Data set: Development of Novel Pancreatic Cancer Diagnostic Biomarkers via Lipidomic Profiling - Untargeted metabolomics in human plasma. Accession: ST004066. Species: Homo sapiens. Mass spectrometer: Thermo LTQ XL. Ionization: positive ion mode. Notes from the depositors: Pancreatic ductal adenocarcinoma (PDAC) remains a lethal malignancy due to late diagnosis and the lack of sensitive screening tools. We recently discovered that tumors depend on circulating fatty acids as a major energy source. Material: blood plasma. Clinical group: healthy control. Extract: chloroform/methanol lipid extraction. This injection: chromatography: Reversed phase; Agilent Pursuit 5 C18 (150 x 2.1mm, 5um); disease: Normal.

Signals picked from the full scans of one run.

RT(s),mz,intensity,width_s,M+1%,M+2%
22,121.121,3.5e7,31,-,-
22,152.946,3.2e5,3,-,-
31,152.946,3.6e5,5,-,-
38,152.946,3.8e5,7,-,-
43,121.121,2.9e7,2,-,-
46,121.121,3.3e7,10,-,-
47,191.022,3.4e5,14,-,-
49,171.098,3.1e5,6,-,-
61,121.121,5.2e7,7,-,-
61,103.111,2.5e7,5,-,-
64,138.906,1.2e6,4,-,-
65,162.112,1.9e6,3,-,-
65,80.947,1.8e6,6,-,-
67,217.104,2.0e6,5,-,-
68,83.046,8.9e6,11,-,-
68,281.171,2.8e6,18,-,-
68,203.052,8.8e6,11,-,-
68,118.086,3.2e6,14,-,-
68,219.025,2.4e6,12,-,-
68,116.070,1.6e6,11,-,-
68,115.036,1.3e6,12,-,-
68,136.047,1.2e6,7,-,-
68,114.066,1.1e6,12,-,-
69,140.067,1.4e6,7,-,-
69,271.039,9.4e5,2,-,-
69,216.922,1.3e6,5,-,-
70,225.033,9.2e5,3,-,-
71,83.021,1.5e6,5,-,-
73,90.976,4.4e6,11,-,-
74,158.963,3.7e6,10,-,-
74,226.950,3.4e6,9,-,-
74,174.937,8.9e5,2,-,-
74,242.924,1.5e6,7,-,-
75,106.950,1.1e6,7,-,-
76,157.083,2.1e6,17,-,-
77,132.101,5.7e6,17,-,-
77,166.085,2.8e6,16,-,-
78,205.096,9.1e5,4,-,-
80,245.135,2.2e6,3,-,-
88,229.140,3.2e6,11,-,-
88,207.158,2.6e6,5,-,-
88,224.185,9.9e5,3,-,-
90,359.202,2.1e6,5,-,-
90,391.228,1.8e6,5,-,-
92,121.122,3.7e7,58,7,-
92,79.075,4.2e6,86,-,-
97,373.218,8.8e5,4,-,-
98,405.243,1.1e6,4,-,-
100,399.243,2.1e6,21,-,-
102,376.258,3.6e7,9,23,2
102,393.284,2.3e7,18,21,-
102,398.239,9.1e6,23,-,-
102,61.064,1.0e7,156,-,-
106,104.114,1.2e6,161,-,-
106,421.315,7.0e5,9,-,-
107,419.259,7.6e5,4,-,-
110,205.074,1.5e6,88,-,-
110,314.231,7.9e5,7,-,-
112,316.247,4.7e5,2,-,-
113,217.142,4.7e5,3,-,-
116,286.142,3.2e6,8,18,-
118,145.016,1.3e6,89,-,-
121,317.171,1.1e6,7,-,-
124,432.236,3.2e6,8,24,-
124,415.210,1.3e6,8,-,-
124,437.191,1.1e6,7,-,-
127,316.247,1.3e6,10,-,-
127,392.253,7.3e5,7,-,-
130,409.279,5.1e5,5,-,-
130,231.158,3.7e5,3,-,-
133,189.096,3.8e5,11,-,-
134,199.168,5.7e5,37,-,-
137,195.035,4.2e5,20,-,-
141,244.226,6.1e5,9,-,-
141,249.181,5.6e5,9,-,-
141,191.178,3.9e5,6,-,-
142,121.122,3.5e7,14,-,-
142,103.111,1.7e7,162,-,-
142,83.046,6.2e5,42,-,-
142,62.068,4.3e5,20,-,-
142,185.116,4.1e5,18,-,-
149,342.262,4.4e5,6,-,-
151,219.194,1.0e6,7,-,-
151,241.176,8.7e5,7,-,-
151,245.174,5.6e5,5,-,-
151,236.221,5.3e5,4,-,-
154,121.122,3.4e7,32,-,-
154,195.035,4.1e5,6,-,-
155,299.160,4.3e5,4,-,-
155,135.101,1.2e6,155,-,-
155,157.083,7.5e5,57,-,-
155,149.116,4.8e5,36,-,-
157,235.168,4.6e5,5,-,-
157,62.068,3.9e5,8,-,-
162,274.273,6.9e5,8,-,-
172,313.142,1.1e6,5,-,-
172,259.189,2.3e7,7,16,-
172,281.171,8.5e6,7,13,-
172,288.288,3.7e6,11,-,-
172,276.216,2.3e6,6,-,-
172,185.116,1.8e6,7,-,-
174,149.023,1.6e6,6,-,-
175,279.158,7.6e6,7,17,-
175,301.140,4.0e6,6,-,-
175,205.084,2.3e6,6,-,-
178,145.016,7.2e5,16,-,-
181,200.200,8.9e5,4,-,-
182,393.310,2.8e7,6,26,3
182,415.291,2.3e6,6,-,-
188,157.083,5.8e5,8,-,-
188,83.046,4.8e5,4,-,-
191,288.288,2.1e6,10,-,-
191,283.189,7.7e5,3,-,-
193,121.121,3.2e7,55,-,-
193,290.283,4.2e6,9,22,-
193,273.205,8.9e5,4,-,-
195,199.168,8.4e6,6,12,-
195,287.220,6.9e6,6,17,-
195,309.202,5.0e6,6,16,-
195,304.247,4.7e6,6,16,-
195,111.116,1.6e6,6,-,-
198,83.046,4.7e5,10,-,-
199,260.192,6.3e5,28,-,-
200,145.016,5.1e5,9,-,-
201,149.116,3.6e5,10,-,-
201,370.293,6.0e5,7,-,-
202,329.257,9.5e5,5,-,-
203,157.083,5.5e5,22,-,-
207,490.288,6.3e5,4,-,-
208,468.306,2.4e6,4,23,-
208,542.321,9.1e5,4,-,-
210,518.322,7.9e5,5,-,-
210,285.241,6.0e5,8,-,-
210,304.247,4.5e5,3,-,-
211,287.220,1.1e6,5,-,-
211,309.202,4.4e5,3,-,-
213,316.319,8.1e5,17,-,-
216,494.321,3.9e6,5,22,-
216,516.304,8.2e5,5,-,-
216,149.116,3.7e5,6,-,-
216,62.067,3.1e5,4,-,-
221,228.231,1.3e6,4,-,-
223,568.337,1.2e6,4,-,-
223,544.337,1.7e6,5,28,-
223,482.321,7.1e5,3,-,-
226,200.200,1.5e6,5,-,-
227,520.337,1.2e7,5,26,4
227,542.319,1.1e6,7,-,-
227,301.236,4.2e5,2,-,-
228,478.290,7.9e5,4,-,-
230,281.171,4.4e5,7,-,-
233,344.257,4.2e5,2,-,-
234,315.251,5.4e5,3,-,-
234,316.319,1.1e6,7,-,-
234,519.322,4.3e5,10,-,-
234,275.257,3.9e5,2,-,-
235,546.353,5.8e5,3,-,-
237,518.319,1.5e6,13,-,-
238,496.337,3.2e7,6,26,4
238,991.667,2.9e5,3,-,-
240,121.121,2.1e7,67,-,-
240,454.291,3.9e5,2,-,-
243,242.246,9.4e5,4,-,-
244,522.353,1.1e7,5,29,5
245,544.335,1.1e6,6,-,-
246,372.309,7.5e5,4,-,-
246,304.299,5.2e5,2,-,-
247,214.252,1.1e6,7,-,-
249,480.342,3.0e6,4,24,-
249,278.244,1.4e6,3,-,-
249,365.301,9.1e5,9,-,-
250,256.262,1.0e7,4,18,-
252,510.353,2.9e6,4,-,-
252,325.309,2.7e6,16,-,-
252,343.319,1.8e6,16,-,-
254,348.309,9.1e5,10,-,-
255,482.358,5.0e6,4,23,-
255,353.265,1.7e6,15,-,-
256,282.278,1.1e7,4,19,-
256,269.225,2.9e6,4,-,-
256,228.231,2.7e7,4,17,-
257,346.273,4.6e6,4,-,-
257,351.228,1.4e6,3,-,-
259,508.374,1.5e6,4,-,-
259,348.309,1.2e6,4,-,-
259,331.283,1.2e6,4,-,-
261,230.247,2.7e6,9,-,-
262,283.273,3.4e6,3,-,-
262,374.325,8.4e5,2,-,-
262,546.350,4.4e6,4,27,-
263,524.368,1.8e7,7,30,5
266,482.322,5.2e5,2,-,-
266,199.168,3.7e5,3,-,-
268,318.314,1.2e6,8,-,-
268,260.192,4.4e5,7,-,-
268,281.171,4.4e5,2,-,-
269,316.319,1.6e6,6,-,-
269,398.324,6.3e5,10,-,-
270,300.288,7.7e5,2,-,-
270,242.247,7.1e6,4,16,-
272,270.278,1.6e7,3,19,-
272,228.195,6.4e5,2,-,-
272,292.259,5.2e5,2,-,-
277,284.293,1.2e7,3,19,-
277,306.275,1.1e7,3,19,-
278,413.264,8.0e6,5,26,-
278,391.282,2.3e7,5,26,-
278,149.022,1.1e6,3,-,-
279,279.158,8.6e5,2,-,-
281,332.291,7.2e6,3,-,-
281,473.316,1.7e6,3,-,-
281,310.309,1.7e7,3,22,-
281,371.314,5.2e6,4,21,-
281,381.296,2.4e6,8,-,-
281,393.296,1.3e6,2,-,-
282,376.340,1.7e6,3,-,-
283,312.325,3.0e6,4,-,-
285,256.262,2.6e7,5,18,-
285,284.293,4.4e5,3,-,-
288,336.324,1.6e6,4,24,-
289,311.304,1.4e6,4,-,-
289,199.168,2.7e5,11,-,-
291,149.116,2.1e5,8,-,-
294,325.309,5.4e5,5,-,-
294,185.116,2.0e5,6,-,-
295,324.325,4.4e5,3,-,-
295,260.192,3.5e5,20,-,-
295,230.247,3.0e5,13,-,-
296,371.314,2.9e5,2,-,-
297,209.051,2.2e5,8,-,-
299,419.313,3.9e5,10,-,-
299,157.083,2.3e5,6,-,-
300,270.278,6.7e6,4,18,-
300,298.309,1.3e7,4,19,-
301,320.291,1.4e6,4,-,-
301,281.171,4.1e5,14,-,-
302,195.035,3.7e5,21,-,-
302,312.325,1.2e6,5,-,-
302,282.278,7.1e5,3,-,-
304,135.101,5.8e5,23,-,-
306,360.322,7.3e6,7,24,-
306,697.655,6.6e5,2,-,-
307,338.340,2.7e7,6,24,-
307,675.673,1.3e6,5,-,-
309,435.358,1.9e7,5,27,-
309,457.339,2.2e6,7,-,-
309,323.233,1.6e6,5,-,-
309,98.984,9.8e5,3,-,-
309,340.347,6.8e5,3,-,-
313,340.355,4.4e6,4,23,-
313,424.340,8.1e5,17,-,-
313,362.337,1.9e6,3,-,-
314,379.316,6.4e5,2,-,-
315,284.293,2.9e7,5,20,2
317,368.387,4.5e5,3,-,-
318,673.525,3.4e5,4,-,-
319,298.309,1.8e6,4,20,-
319,354.371,2.4e5,2,-,-
320,338.340,2.5e5,3,-,-
325,370.329,2.3e5,6,-,-
327,104.114,3.8e5,52,-,-
327,135.101,6.0e5,52,-,-
327,260.192,4.3e5,32,-,-
328,281.171,5.1e5,29,-,-
328,466.532,7.8e5,20,-,-
328,244.262,3.2e5,15,-,-
328,279.157,2.1e5,7,-,-
330,391.282,3.5e5,22,-,-
330,157.083,2.8e5,30,-,-
330,276.215,2.5e5,9,-,-
330,308.293,1.1e6,4,-,-
330,372.291,6.5e5,10,-,-
330,209.051,5.4e5,26,-,-
330,195.035,4.0e5,50,-,-
330,467.535,2.7e5,10,-,-
331,298.309,1.2e6,4,-,-
333,312.325,7.4e5,5,-,-
334,469.363,3.6e5,2,-,-
335,429.370,3.1e6,5,32,-
336,396.418,1.5e6,5,25,-
337,340.355,1.6e6,4,26,-
337,531.405,3.7e5,2,-,-
339,366.371,1.2e6,3,25,-
339,326.340,4.7e5,3,-,-
342,675.540,2.3e6,5,40,8
345,322.308,2.0e5,4,-,-
348,701.556,1.7e6,7,42,8
349,312.324,4.2e5,5,-,-
351,396.417,3.5e5,5,-,-
354,442.351,5.2e5,5,-,-
355,410.433,1.4e5,2,-,-
355,242.282,1.1e5,4,-,-
357,730.534,3.8e5,5,42,-
359,689.555,7.4e5,5,42,-
362,756.549,3.3e5,5,50,-
366,780.550,7.1e5,6,47,-
370,756.550,3.7e5,6,54,-
370,424.449,3.3e5,5,33,-
372,782.566,2.4e5,6,52,-
373,400.340,1.8e5,7,-,-
374,663.450,3.4e5,6,47,-
376,703.571,2.4e6,6,43,9
376,145.862,8.5e4,6,-,-
381,115.250,7.0e4,8,-,-
381,806.565,5.8e5,7,52,14
383,732.549,1.8e5,5,-,-
383,199.168,7.4e4,13,-,-
384,729.587,1.9e5,4,-,-
384,195.035,8.4e4,10,-,-
387,782.567,7.6e5,5,48,13
393,115.255,4.5e4,4,-,-
397,758.566,9.3e5,11,44,12
402,379.352,1.5e6,7,22,-
402,242.283,4.5e5,10,-,-
402,195.035,1.7e5,11,-,-
402,209.051,2.8e5,12,-,-
402,185.092,2.3e5,12,-,-
402,143.045,1.3e5,11,-,-
403,260.192,1.0e5,3,-,-
404,808.581,1.5e5,8,-,-
406,83.046,1.3e5,13,-,-
410,784.581,1.3e6,5,46,12
411,792.586,2.6e5,3,-,-
411,818.600,1.9e5,3,-,-
411,810.596,2.5e5,5,-,-
412,452.480,3.5e5,9,-,-
413,369.349,8.7e5,5,30,-
414,742.570,8.7e5,6,49,-
415,772.581,4.5e5,4,48,-
416,768.587,1.4e6,4,51,-
416,281.171,2.1e5,4,-,-
416,61.064,2.6e6,11,-,-
416,426.355,6.2e5,10,-,-
417,794.602,3.7e5,4,-,-
417,258.278,1.3e6,21,18,-
418,209.050,2.5e5,7,-,-
418,143.045,1.6e5,6,-,-
419,731.602,4.1e5,6,39,-
419,185.092,2.3e5,5,-,-
420,734.565,1.3e5,5,-,-
421,834.597,1.4e5,6,-,-
424,115.263,7.1e4,2,-,-
427,760.581,1.1e6,8,45,11
433,810.596,4.3e5,6,47,-
433,281.171,8.5e4,3,-,-
440,786.596,1.0e6,11,45,13
449,157.083,1.6e5,9,-,-
449,149.116,1.2e5,8,-,-
450,199.168,1.2e5,15,-,-
455,813.616,1.9e5,9,-,-
458,812.613,3.5e5,11,-,-
462,480.512,1.2e6,6,33,-
463,746.603,2.0e5,7,-,-
463,636.553,1.6e5,4,-,-
467,258.278,1.1e6,16,17,-
467,195.035,3.2e5,35,-,-
467,260.192,2.5e5,18,-,-
467,796.618,2.0e5,5,-,-
467,104.114,1.8e5,92,-,-
467,276.215,1.4e5,4,-,-
468,149.116,1.6e5,12,-,-
468,391.282,1.4e5,5,-,-
470,185.092,9.8e5,5,-,-
470,143.045,6.6e5,5,-,-
470,115.014,3.0e5,5,-,-
470,100.998,2.7e5,4,-,-
471,281.171,4.9e5,8,-,-
474,759.633,4.6e5,8,47,-
474,83.046,2.8e5,20,-,-
475,421.399,1.2e5,4,-,-
481,788.612,4.0e5,9,51,-
485,785.650,2.3e5,19,48,-
488,812.667,2.5e5,11,-,-
490,811.665,5.2e5,11,-,-
492,115.014,1.4e5,3,-,-
496,814.628,1.8e5,7,-,-
499,279.157,1.5e5,5,-,-
499,313.272,1.4e5,5,-,-
501,260.192,3.0e5,46,-,-
501,612.553,2.4e5,5,-,-
503,391.282,2.1e5,18,-,-
505,369.350,2.8e5,15,-,-
505,638.568,1.8e5,5,-,-
507,773.649,4.4e5,9,47,-
508,259.189,1.8e6,47,-,-
508,149.116,1.6e5,24,-,-
512,143.045,6.8e5,11,-,-
512,115.014,3.1e5,11,-,-
512,157.065,2.9e5,3,-,-
512,100.998,2.5e5,7,-,-
513,185.092,1.0e6,11,-,-
514,647.455,5.9e5,8,40,-
514,157.061,2.4e5,3,-,-
515,157.082,4.2e5,23,-,-
516,799.665,3.5e5,19,-,-
517,272.293,3.5e5,36,-,-
521,508.543,1.3e6,10,36,-
522,281.171,8.7e5,24,-,-
522,391.282,2.1e5,16,-,-
524,171.098,2.0e5,15,-,-
